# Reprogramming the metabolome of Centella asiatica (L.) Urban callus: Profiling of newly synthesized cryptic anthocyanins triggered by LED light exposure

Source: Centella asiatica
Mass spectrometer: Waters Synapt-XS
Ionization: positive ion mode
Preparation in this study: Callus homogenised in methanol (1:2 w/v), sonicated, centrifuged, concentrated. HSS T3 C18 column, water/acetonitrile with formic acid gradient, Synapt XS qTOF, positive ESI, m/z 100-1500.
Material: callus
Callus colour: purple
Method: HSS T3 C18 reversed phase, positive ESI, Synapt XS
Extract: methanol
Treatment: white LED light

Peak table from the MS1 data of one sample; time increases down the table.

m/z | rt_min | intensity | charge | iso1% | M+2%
171.160 | 4.01 | 2.3e2 | - | - | -
158.018 | 4.05 | 2.2e2 | - | - | -
158.016 | 4.07 | 2.4e2 | - | - | -
279.181 | 4.09 | 2.0e2 | - | - | -
227.175 | 4.11 | 2.1e2 | - | - | -
280.122 | 4.13 | 2.6e2 | - | - | -
279.185 | 4.19 | 2.0e2 | - | - | -
171.163 | 4.20 | 2.2e2 | - | - | -
280.124 | 4.20 | 2.1e2 | - | - | -
200.007 | 4.20 | 2.1e2 | - | - | -
310.088 | 4.25 | 2.3e2 | - | - | -
258.167 | 4.25 | 5.3e2 | - | - | -
315.141 | 4.26 | 3.1e2 | - | - | -
194.137 | 4.26 | 2.6e2 | - | - | -
315.146 | 4.28 | 4.2e2 | - | - | -
354.317 | 4.29 | 2.0e2 | - | - | -
280.120 | 4.30 | 2.3e2 | - | - | -
194.134 | 4.30 | 3.8e2 | - | - | -
155.095 | 4.31 | 3.8e2 | - | - | -
187.142 | 4.31 | 2.1e2 | - | - | -
364.196 | 4.32 | 2.2e2 | - | - | -
279.185 | 4.33 | 2.0e2 | - | - | -
171.164 | 4.33 | 2.6e2 | - | - | -
270.180 | 4.34 | 2.2e2 | - | - | -
310.086 | 4.34 | 2.9e2 | - | - | -
194.136 | 4.35 | 4.1e2 | - | - | -
155.096 | 4.37 | 5.0e2 | - | - | -
224.150 | 4.37 | 3.6e2 | - | - | -
171.167 | 4.37 | 2.1e2 | - | - | -
183.002 | 4.39 | 3.7e2 | - | - | -
158.017 | 4.39 | 3.2e2 | - | - | -
200.006 | 4.39 | 3.0e2 | - | - | -
226.174 | 4.39 | 2.6e2 | - | - | -
194.134 | 4.40 | 4.4e2 | - | - | -
375.146 | 4.40 | 2.9e2 | - | - | -
171.165 | 4.40 | 2.6e2 | - | - | -
192.086 | 4.42 | 2.3e2 | - | - | -
286.101 | 4.42 | 2.5e2 | - | - | -
158.975 | 4.43 | 4.4e2 | - | - | -
228.190 | 4.44 | 3.1e2 | - | - | -
